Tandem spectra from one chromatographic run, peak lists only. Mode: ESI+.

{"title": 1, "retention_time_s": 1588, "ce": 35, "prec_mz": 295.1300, "msms": [[148.0407,100],[277.1082,93],[119.9201,80],[249.1002,27],[260.1970,13],[286.3002,10],[130.0609,9],[219.0495,7],[220.0304,6],[272.0685,5],[278.0363,4]]}

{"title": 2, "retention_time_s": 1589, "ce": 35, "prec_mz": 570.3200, "msms": [[358.2583,100],[552.3457,7],[226.1353,6],[341.1855,4]]}

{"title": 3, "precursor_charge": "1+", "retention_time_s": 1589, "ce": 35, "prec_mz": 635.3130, "msms": [[617.4091,100],[506.3969,82],[472.4521,23],[418.2952,16],[618.4949,14],[454.3131,13],[435.3109,7]]}

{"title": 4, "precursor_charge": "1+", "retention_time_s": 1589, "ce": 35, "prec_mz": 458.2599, "msms": [[187.0417,100],[258.0993,80],[245.0827,39],[440.2651,22],[441.2952,14],[369.1716,8],[188.1200,8],[259.1153,8],[169.0304,5]]}

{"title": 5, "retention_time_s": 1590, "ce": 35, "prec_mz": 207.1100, "msms": [[179.1518,100],[188.9666,92],[133.0174,55],[167.2039,40],[162.1211,38],[165.2020,29],[150.9695,29],[192.2112,21],[164.1716,19],[149.0235,18],[167.9532,14],[190.8369,13],[198.2254,13],[166.0727,12]]}

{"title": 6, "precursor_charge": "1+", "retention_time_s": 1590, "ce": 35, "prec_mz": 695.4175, "msms": [[480.3515,100],[497.4665,73],[437.2990,65],[463.1722,44],[677.4913,34],[678.4932,17],[340.2501,15],[479.3344,13],[341.2861,12],[676.5676,9],[686.8045,6],[521.3917,6],[579.3768,5],[686.0117,5]]}

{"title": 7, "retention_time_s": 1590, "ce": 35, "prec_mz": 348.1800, "msms": [[217.0320,100],[330.1098,21],[249.2244,8],[199.1302,6],[189.1234,4]]}

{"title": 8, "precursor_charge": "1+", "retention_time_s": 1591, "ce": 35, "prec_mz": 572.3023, "msms": [[331.1837,100],[554.3780,60],[555.3432,8]]}

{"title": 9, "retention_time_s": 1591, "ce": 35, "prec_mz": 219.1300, "msms": [[201.1204,100],[173.0217,76],[131.9879,39]]}

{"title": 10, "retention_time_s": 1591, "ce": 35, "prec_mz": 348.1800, "msms": [[217.0919,100],[330.2381,17],[189.0025,7],[249.2353,7],[199.0628,5]]}

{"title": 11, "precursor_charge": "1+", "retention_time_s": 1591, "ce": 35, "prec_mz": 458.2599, "msms": [[187.0630,100],[258.0900,74],[440.2679,23],[245.1762,17],[369.1649,10],[441.3442,8],[259.1732,6],[188.1771,6]]}

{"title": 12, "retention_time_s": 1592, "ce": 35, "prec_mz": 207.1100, "msms": [[197.8099,100],[162.0671,52],[190.1841,44],[189.0004,38],[161.0996,29],[150.8749,28],[193.2185,20],[145.1363,13],[186.1568,11],[119.0035,10],[123.0052,9],[113.0701,8],[136.0912,5]]}

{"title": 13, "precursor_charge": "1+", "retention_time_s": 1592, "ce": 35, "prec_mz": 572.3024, "msms": [[331.2407,100],[554.3605,64],[555.3218,8]]}

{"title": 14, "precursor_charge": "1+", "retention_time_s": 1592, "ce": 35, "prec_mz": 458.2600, "msms": [[187.0582,100],[258.0943,71],[245.1885,39],[440.2430,21],[441.2602,14],[188.0746,13],[369.1850,11],[259.2068,10],[254.0797,4]]}

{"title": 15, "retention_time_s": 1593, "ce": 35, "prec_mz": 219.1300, "msms": [[201.0085,100],[173.1086,78],[132.0359,39]]}

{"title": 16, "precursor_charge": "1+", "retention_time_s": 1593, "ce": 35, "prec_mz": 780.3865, "msms": [[437.3180,100],[762.3752,43],[744.4132,10],[554.3105,10],[675.3691,8],[419.2535,6],[536.3969,4],[243.1474,4]]}

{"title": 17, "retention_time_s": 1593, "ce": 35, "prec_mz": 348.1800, "msms": [[216.9795,100],[249.2442,15],[330.1564,14],[199.0072,6]]}

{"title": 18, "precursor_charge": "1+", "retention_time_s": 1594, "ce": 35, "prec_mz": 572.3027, "msms": [[331.1980,100],[554.3636,61],[555.3027,8]]}

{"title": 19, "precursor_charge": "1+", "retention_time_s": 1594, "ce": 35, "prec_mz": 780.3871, "msms": [[437.2330,100],[762.3911,36],[675.3734,10],[744.4039,10],[554.3969,8],[536.3797,6],[419.2498,5],[242.9329,5]]}

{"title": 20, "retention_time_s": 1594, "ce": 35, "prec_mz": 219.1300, "msms": [[201.0256,100],[173.0608,82],[132.0083,36]]}

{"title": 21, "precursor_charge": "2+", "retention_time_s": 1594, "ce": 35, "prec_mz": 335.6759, "msms": [[411.3530,100],[206.2147,66],[514.3724,57],[496.4259,47],[214.8840,37],[326.5536,32],[167.1283,27],[314.3770,26],[175.0766,23],[243.0164,19],[327.3713,17],[412.4221,16],[306.0470,16],[468.3715,13]]}

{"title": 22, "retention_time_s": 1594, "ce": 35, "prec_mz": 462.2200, "msms": [[444.2443,100],[331.1958,71],[334.2456,26],[426.1793,20],[313.0509,14],[316.1978,9],[175.0471,9],[203.0009,8],[452.9134,7],[398.3392,5],[318.1796,5],[416.2120,4]]}

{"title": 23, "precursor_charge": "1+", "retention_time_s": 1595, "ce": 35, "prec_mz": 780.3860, "msms": [[437.3599,100],[762.3773,35],[744.4796,11],[554.4177,8],[675.3605,8],[419.3781,5]]}

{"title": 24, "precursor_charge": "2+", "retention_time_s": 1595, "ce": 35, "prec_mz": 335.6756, "msms": [[411.3333,100],[206.1793,67],[514.3318,48],[496.2987,47],[214.8934,38],[326.9059,36],[167.0926,26],[175.0500,22],[305.8512,20],[314.8698,18],[242.9975,17],[314.1357,15],[184.7339,14],[271.3404,13]]}

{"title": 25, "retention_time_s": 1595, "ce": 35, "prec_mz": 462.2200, "msms": [[444.2975,100],[331.0475,73],[334.1830,33],[426.2736,29],[313.1951,20],[443.4483,18],[316.2301,16],[174.9834,10],[159.0536,6],[398.3780,5],[202.9993,5],[186.8518,4],[318.2979,4],[452.9019,4]]}

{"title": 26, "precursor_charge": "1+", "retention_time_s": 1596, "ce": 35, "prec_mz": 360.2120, "msms": [[342.2430,100],[213.0453,78],[324.1945,45],[223.1206,39],[343.2932,33],[241.1020,23],[227.0965,22],[229.1165,18],[350.8031,17],[185.1324,13],[147.9938,6],[156.0279,6],[195.0950,6],[253.1646,5]]}

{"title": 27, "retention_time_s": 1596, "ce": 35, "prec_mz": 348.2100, "msms": [[216.9830,100],[330.2001,16],[249.2239,6],[189.0395,6],[198.9838,5]]}

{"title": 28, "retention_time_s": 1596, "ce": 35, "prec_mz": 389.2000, "msms": [[371.1500,100],[372.1468,34],[379.6966,6],[258.0626,5]]}

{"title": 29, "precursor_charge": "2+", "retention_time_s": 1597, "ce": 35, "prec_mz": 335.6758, "msms": [[411.2696,100],[514.2784,55],[206.0967,44],[496.3399,40],[327.0159,33],[167.0981,29],[214.8504,28],[314.4764,23],[305.9247,22],[175.0591,19],[243.1076,16],[412.4296,12],[368.2213,11],[184.8337,10]]}

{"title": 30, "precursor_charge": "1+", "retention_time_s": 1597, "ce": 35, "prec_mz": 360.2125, "msms": [[213.1110,100],[342.0676,99],[324.2381,39],[223.1512,37],[227.1100,32],[343.1283,31],[350.7323,26],[241.0280,19],[229.0813,19],[185.0412,16],[347.8457,12],[351.4093,12],[147.9763,10],[156.1315,8]]}

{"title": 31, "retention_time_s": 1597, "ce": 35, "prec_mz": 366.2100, "msms": [[251.1103,100]]}

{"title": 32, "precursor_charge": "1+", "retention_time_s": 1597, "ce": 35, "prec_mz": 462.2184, "msms": [[444.2590,100],[331.2081,82],[334.2541,29],[443.4564,29],[426.1542,21],[316.2172,20],[313.0457,18],[175.0383,9],[398.4253,7],[158.9813,7],[202.9768,7],[186.8406,6],[285.0789,5],[408.1938,4]]}

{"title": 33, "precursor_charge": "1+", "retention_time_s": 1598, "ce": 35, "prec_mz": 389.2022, "msms": [[371.2573,100],[372.1642,41],[240.0305,8],[380.4447,6]]}

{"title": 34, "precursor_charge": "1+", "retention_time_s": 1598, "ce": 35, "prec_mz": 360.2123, "msms": [[213.1198,100],[342.1640,91],[223.1599,51],[350.9778,37],[324.1569,33],[343.2444,27],[341.1437,23],[226.9951,16],[229.0385,11],[184.9293,11],[247.1311,11],[148.0398,9],[241.0136,9],[347.7924,9]]}

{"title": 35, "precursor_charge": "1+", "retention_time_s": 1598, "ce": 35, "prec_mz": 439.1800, "msms": [[258.0832,100],[421.1881,100],[293.1559,74],[311.2903,40],[420.3040,36],[393.3701,17],[427.0930,17],[324.2736,15],[430.3037,15],[395.2453,12],[389.0370,12],[187.1817,10],[362.6945,10],[422.3539,9]]}

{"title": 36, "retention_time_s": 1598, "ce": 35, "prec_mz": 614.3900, "msms": [[596.4467,100],[331.2240,48],[244.1211,41],[595.6254,35],[444.3787,33],[597.4608,12],[426.3644,11],[314.2790,11],[402.4123,11],[313.1874,11],[226.2132,10],[401.3821,10],[604.7516,10],[371.2209,10]]}

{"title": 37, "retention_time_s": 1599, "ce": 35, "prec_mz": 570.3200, "msms": [[358.1837,100],[552.3682,8],[226.1245,6],[341.2863,5],[553.3186,4]]}

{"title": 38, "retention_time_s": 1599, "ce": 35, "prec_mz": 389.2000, "msms": [[371.2688,100],[372.1665,43],[240.0978,6],[258.1891,5],[132.0345,5],[379.6663,4],[353.1402,4]]}

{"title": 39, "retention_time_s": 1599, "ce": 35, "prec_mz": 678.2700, "msms": [[432.2020,100],[660.3414,46],[414.2242,24],[247.0726,15],[415.2764,13],[435.3527,12],[659.3011,11],[661.3752,6],[397.2261,5],[643.3944,4],[529.2574,4],[563.4036,4],[668.8581,4]]}

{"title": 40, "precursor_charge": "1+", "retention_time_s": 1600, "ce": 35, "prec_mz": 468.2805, "msms": [[270.1367,100],[450.2798,97],[432.2014,32],[455.8800,25],[459.7225,20],[321.1835,14],[404.3321,12],[286.8413,10],[349.3071,9],[320.3216,9],[408.5005,7],[456.4951,7],[428.4275,7],[458.7569,6]]}

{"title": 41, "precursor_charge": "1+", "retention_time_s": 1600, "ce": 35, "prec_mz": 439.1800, "msms": [[258.1230,100],[421.2049,95],[293.1935,51],[311.1123,40],[128.9504,10],[393.1843,10],[429.4210,8],[422.1367,8],[350.0315,8],[430.0575,7],[402.7632,6],[181.9703,5],[377.9000,5],[430.8547,4]]}

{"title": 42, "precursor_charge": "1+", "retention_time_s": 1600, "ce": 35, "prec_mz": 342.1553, "msms": [[324.1778,100],[205.0747,6],[137.8785,5],[216.0550,4]]}

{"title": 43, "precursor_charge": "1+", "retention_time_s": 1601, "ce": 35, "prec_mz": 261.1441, "msms": [[243.1026,100]]}

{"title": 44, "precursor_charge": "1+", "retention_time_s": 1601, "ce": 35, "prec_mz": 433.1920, "msms": [[415.2690,100],[397.0484,61],[369.2076,37],[247.0433,26],[302.1019,25],[414.4640,22],[284.0922,19],[245.1943,15],[387.1726,8],[327.2663,5]]}

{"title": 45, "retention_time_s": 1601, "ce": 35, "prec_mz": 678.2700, "msms": [[432.2236,100],[660.3393,50],[414.2405,23],[415.1760,17],[247.2021,16],[659.4636,12],[435.3251,8],[529.1091,7],[661.4064,6],[397.1546,5],[642.5281,5]]}

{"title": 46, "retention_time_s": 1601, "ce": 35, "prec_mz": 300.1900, "msms": [[187.0418,100],[210.9746,80],[183.0712,13],[291.0036,4]]}

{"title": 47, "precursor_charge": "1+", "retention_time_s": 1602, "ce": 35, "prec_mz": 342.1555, "msms": [[324.1769,100],[205.0382,9]]}

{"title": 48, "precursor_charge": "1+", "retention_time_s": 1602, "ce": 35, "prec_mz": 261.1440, "msms": [[243.1160,100]]}

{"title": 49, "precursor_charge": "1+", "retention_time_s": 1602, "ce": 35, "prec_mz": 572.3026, "msms": [[331.2048,100],[554.3152,62],[555.3441,27],[332.2780,13],[556.3414,4]]}

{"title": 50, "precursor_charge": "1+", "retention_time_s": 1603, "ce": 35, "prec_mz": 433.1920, "msms": [[415.1970,100],[397.1629,67],[369.1191,39],[302.1162,33],[284.1284,22],[245.1161,20],[247.1272,20],[414.4035,18],[423.8119,13],[387.1296,9],[362.0146,6]]}

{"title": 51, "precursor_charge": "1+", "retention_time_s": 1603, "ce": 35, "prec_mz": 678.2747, "msms": [[432.2257,100],[660.3938,47],[414.1921,24],[415.3065,22],[247.1243,16],[659.4868,14],[661.3574,7],[397.1981,7],[435.2408,5],[641.5010,5],[563.3730,5],[529.4753,5],[561.6418,4]]}

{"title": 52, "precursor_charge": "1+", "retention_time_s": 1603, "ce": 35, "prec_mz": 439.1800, "msms": [[421.2074,100],[258.1288,94],[311.1987,48],[293.1580,45],[420.3394,18],[393.1838,17],[430.2849,14],[422.1768,13],[377.7764,5],[323.2706,5],[129.0657,5],[423.2235,4],[182.0821,4]]}

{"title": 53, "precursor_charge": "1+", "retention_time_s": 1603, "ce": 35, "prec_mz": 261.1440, "msms": [[243.0826,100]]}

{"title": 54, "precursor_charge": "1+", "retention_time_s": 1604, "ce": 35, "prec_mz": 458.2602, "msms": [[187.1008,100],[258.0849,78],[440.2926,66],[369.2583,24],[344.3136,21],[345.3278,15],[268.0668,14],[168.9588,8],[213.0764,7],[254.2928,6],[441.3986,6],[311.3376,6],[351.1805,6],[246.2692,5]]}

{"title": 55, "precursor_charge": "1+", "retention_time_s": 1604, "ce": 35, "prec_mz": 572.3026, "msms": [[331.1917,100],[554.3720,60],[555.3759,25],[332.2199,13]]}

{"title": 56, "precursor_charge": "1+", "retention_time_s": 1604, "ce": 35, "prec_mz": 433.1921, "msms": [[415.2997,100],[397.0742,61],[369.1651,41],[245.2029,25],[247.1674,22],[302.1270,22],[414.4597,19],[284.0659,18],[387.2580,5],[327.2297,5]]}

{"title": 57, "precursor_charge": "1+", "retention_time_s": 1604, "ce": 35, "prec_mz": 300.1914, "msms": [[187.0508,100],[211.0331,72],[183.0630,13]]}

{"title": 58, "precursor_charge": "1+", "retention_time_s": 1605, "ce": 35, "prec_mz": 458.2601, "msms": [[187.1029,100],[440.2587,76],[258.1799,67],[369.1439,20],[448.9409,14],[345.2601,14],[246.2376,11],[449.8827,10],[268.0952,9],[168.9566,9],[212.9941,8],[392.7919,8],[211.1041,6],[343.0276,5]]}

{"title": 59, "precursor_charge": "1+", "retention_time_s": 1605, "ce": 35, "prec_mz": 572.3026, "msms": [[331.2213,100],[554.3618,60],[555.3300,29],[332.2309,14]]}

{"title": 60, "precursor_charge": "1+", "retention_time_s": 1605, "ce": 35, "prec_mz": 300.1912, "msms": [[187.0428,100],[210.9820,62],[183.0738,13]]}

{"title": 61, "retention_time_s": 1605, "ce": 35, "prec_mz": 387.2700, "msms": [[370.3262,100],[369.2616,69],[274.2872,47],[256.1595,37],[228.2623,17],[211.1802,15],[257.2545,12],[157.0984,11],[239.1880,9],[351.3095,7],[223.0915,7],[377.7396,5],[197.1611,5]]}

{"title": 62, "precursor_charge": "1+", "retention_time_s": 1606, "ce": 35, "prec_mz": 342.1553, "msms": [[324.2105,100],[205.0534,8],[296.1405,5]]}

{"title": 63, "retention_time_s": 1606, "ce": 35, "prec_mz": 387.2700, "msms": [[370.3189,100],[369.2449,80],[274.1985,53],[256.1658,47],[228.2016,25],[211.1976,17],[239.1301,17],[157.0555,16],[257.2257,12],[377.8082,12],[223.1181,10],[197.0092,8],[378.9396,7],[351.3097,6]]}

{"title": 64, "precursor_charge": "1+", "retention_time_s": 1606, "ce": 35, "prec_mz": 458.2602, "msms": [[440.2625,100],[187.1231,95],[258.1698,74],[369.2249,31],[345.2471,31],[246.2074,20],[344.3665,17],[448.6726,15],[268.1358,14],[339.2022,12],[213.1177,12],[396.3393,11],[429.4940,9],[312.0924,9]]}

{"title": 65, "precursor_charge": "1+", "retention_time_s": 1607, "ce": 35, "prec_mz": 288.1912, "msms": [[213.0052,100],[270.1767,6]]}

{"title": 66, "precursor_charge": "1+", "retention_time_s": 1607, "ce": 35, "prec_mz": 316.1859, "msms": [[211.0882,100],[298.2098,95],[203.1411,48],[183.1057,22],[306.9182,14],[229.1887,7],[199.0879,4]]}

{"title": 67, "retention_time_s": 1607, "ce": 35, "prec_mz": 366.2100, "msms": [[251.1018,100],[356.9560,6],[223.1508,4]]}

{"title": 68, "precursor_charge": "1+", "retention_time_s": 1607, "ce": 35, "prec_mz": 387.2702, "msms": [[370.3234,100],[369.3237,61],[274.2138,54],[256.2350,46],[228.2216,23],[211.1977,17],[239.0902,11],[157.1423,10],[378.0768,10],[257.2430,8],[223.1545,5],[351.3427,5],[197.1538,4],[169.1013,4]]}

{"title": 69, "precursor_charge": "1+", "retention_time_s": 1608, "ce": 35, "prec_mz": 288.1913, "msms": [[213.1181,100],[170.9599,8]]}

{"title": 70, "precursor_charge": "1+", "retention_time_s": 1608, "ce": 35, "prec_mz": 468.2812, "msms": [[270.1332,100],[450.2043,57],[459.0275,29],[321.1870,20],[432.2646,19],[456.0611,19],[404.4482,11],[287.2372,9],[320.1676,9],[303.1810,8],[451.1776,7],[403.7683,7],[459.9365,6],[348.8139,6]]}

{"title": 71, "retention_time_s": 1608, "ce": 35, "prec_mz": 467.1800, "msms": [[449.2567,100],[320.1479,73],[431.3311,47],[403.3018,22],[302.0995,20],[458.4684,17],[448.4951,15],[263.0869,8],[205.0424,7],[286.2293,6],[293.1604,6],[283.9915,6],[421.1989,6],[455.3514,4]]}

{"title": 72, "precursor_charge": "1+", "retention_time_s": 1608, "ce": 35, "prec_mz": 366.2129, "msms": [[251.0794,100],[357.0818,7]]}

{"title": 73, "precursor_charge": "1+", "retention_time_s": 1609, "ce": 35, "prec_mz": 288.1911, "msms": [[212.9707,100],[170.9971,8]]}

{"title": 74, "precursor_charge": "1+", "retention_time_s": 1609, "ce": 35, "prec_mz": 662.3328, "msms": [[436.1928,100],[644.3808,68],[418.1824,43],[645.3309,33],[557.2914,23],[627.3170,18],[400.0118,17],[643.5812,17],[419.3046,15],[401.2415,13],[626.4472,11],[331.1100,10],[443.2557,9],[539.2093,8]]}

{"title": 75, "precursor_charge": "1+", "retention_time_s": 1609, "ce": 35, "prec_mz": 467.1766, "msms": [[449.3849,100],[320.2141,75],[431.3190,45],[403.1729,27],[448.7666,25],[302.1978,23],[457.5584,22],[385.2963,9],[284.0585,9],[205.0488,9],[421.3029,8],[348.1563,6],[286.1851,6],[263.1688,6]]}

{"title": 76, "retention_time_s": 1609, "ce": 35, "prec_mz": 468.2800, "msms": [[270.2398,100],[450.1795,86],[458.9617,82],[321.1196,28],[432.2838,25],[404.3197,18],[455.9839,16],[367.6660,11],[303.1792,11],[287.2223,9],[460.0623,8],[349.2824,8],[456.9900,5],[264.1647,5]]}

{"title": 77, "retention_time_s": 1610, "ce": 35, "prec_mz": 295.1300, "msms": [[277.0984,100],[147.9923,100],[120.0037,96],[286.0527,68],[272.1412,50],[249.0604,20],[260.0549,16],[130.0161,11],[220.0418,11],[218.9827,7],[213.1553,4]]}

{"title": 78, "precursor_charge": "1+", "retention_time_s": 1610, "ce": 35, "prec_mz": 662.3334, "msms": [[436.2035,100],[644.3810,70],[418.1730,38],[645.3560,28],[557.3489,17],[419.2479,16],[400.2438,15],[627.2645,13],[331.1271,12],[643.4199,11],[401.2207,11],[626.3286,9],[539.2762,8],[443.3432,8]]}

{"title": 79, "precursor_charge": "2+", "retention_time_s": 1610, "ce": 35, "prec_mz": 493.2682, "msms": [[744.5039,100],[745.5159,31],[743.6457,19],[242.1494,9],[484.1830,6],[532.4590,5],[475.3484,5]]}

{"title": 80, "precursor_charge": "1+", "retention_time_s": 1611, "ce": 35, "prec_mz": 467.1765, "msms": [[449.1656,100],[320.1827,59],[431.2050,45],[403.2671,19],[302.2131,19],[457.5488,18],[458.3609,13],[286.1898,8],[205.0605,7],[263.1956,7],[459.0323,5],[385.2824,5],[293.1592,5]]}

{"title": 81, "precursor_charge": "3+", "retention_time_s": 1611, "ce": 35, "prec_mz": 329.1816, "msms": [[436.8084,100],[372.7296,73],[285.2182,18],[417.3699,18],[419.8680,15],[373.4251,11],[532.4066,11],[227.6901,10],[427.8472,9],[266.8143,9],[313.9118,7],[363.2095,6],[311.2518,6],[276.2716,6]]}

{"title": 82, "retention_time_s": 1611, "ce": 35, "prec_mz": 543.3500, "msms": [[525.4058,100],[244.1646,92],[343.2479,20],[226.1116,20],[534.7178,15],[533.8455,12],[282.2380,7],[444.3397,6],[526.4571,5],[331.2624,5],[454.3019,5],[428.4042,5],[209.2257,4]]}

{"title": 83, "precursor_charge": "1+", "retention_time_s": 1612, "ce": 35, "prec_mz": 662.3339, "msms": [[436.2732,100],[644.4092,64],[418.2262,43],[645.3837,27],[557.3613,16],[419.2067,13],[400.2117,13],[401.1729,13],[627.4202,11],[626.5025,11],[539.3084,10],[643.4964,10],[331.1774,7],[443.2096,6]]}

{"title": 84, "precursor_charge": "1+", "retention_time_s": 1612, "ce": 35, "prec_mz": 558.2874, "msms": [[358.1880,100],[540.4583,8],[340.2577,6]]}

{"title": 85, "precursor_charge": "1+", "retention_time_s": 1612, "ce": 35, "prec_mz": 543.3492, "msms": [[244.2300,100],[525.3832,99],[343.2923,21],[226.1161,18],[526.1842,9],[534.7452,8],[397.3632,6],[499.3784,6],[325.2115,5],[533.8094,5]]}

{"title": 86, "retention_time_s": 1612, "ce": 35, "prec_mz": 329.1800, "msms": [[285.1407,100],[276.3308,74],[129.0465,53],[242.1619,44],[314.0009,36],[323.3895,36],[311.2475,36],[213.1550,32],[320.0366,27],[147.9701,25],[317.1213,24],[214.1110,22],[320.9810,21],[197.1165,20]]}

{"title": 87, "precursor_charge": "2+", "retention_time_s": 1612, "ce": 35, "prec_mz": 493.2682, "msms": [[744.4746,100],[745.5053,24],[743.6640,19],[242.1815,12],[484.4958,7],[372.6618,5],[483.7680,4],[475.3606,4],[532.4304,4]]}

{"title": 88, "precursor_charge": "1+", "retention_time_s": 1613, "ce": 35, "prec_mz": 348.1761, "msms": [[217.0960,100],[330.1396,23],[199.0532,20],[247.0985,11],[249.2527,11],[189.0964,7],[171.1264,5]]}

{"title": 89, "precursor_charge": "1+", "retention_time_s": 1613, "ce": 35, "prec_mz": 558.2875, "msms": [[358.1693,100],[540.2508,6],[539.4147,4]]}

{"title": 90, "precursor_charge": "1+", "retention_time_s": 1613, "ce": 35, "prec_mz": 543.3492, "msms": [[244.1425,100],[525.3968,95],[343.3510,19],[226.1357,19],[534.2957,11],[499.4380,7],[282.1044,5],[534.9882,5],[526.4691,4],[486.0704,4]]}

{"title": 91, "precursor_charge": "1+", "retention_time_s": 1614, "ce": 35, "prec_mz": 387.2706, "msms": [[370.3111,100],[274.2197,56],[256.1355,52],[371.3143,42],[257.1641,25],[228.1906,21],[211.1251,16],[275.2936,16],[239.1339,14],[156.9853,14],[197.1241,7],[229.2393,6],[378.9406,6],[328.2333,5]]}

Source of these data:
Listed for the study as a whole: food metagenome, blank sample
Acquired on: LTQ-FT (Thermo Fisher Scientific)
Run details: organism: food metagenome; food: Natto
Dataset: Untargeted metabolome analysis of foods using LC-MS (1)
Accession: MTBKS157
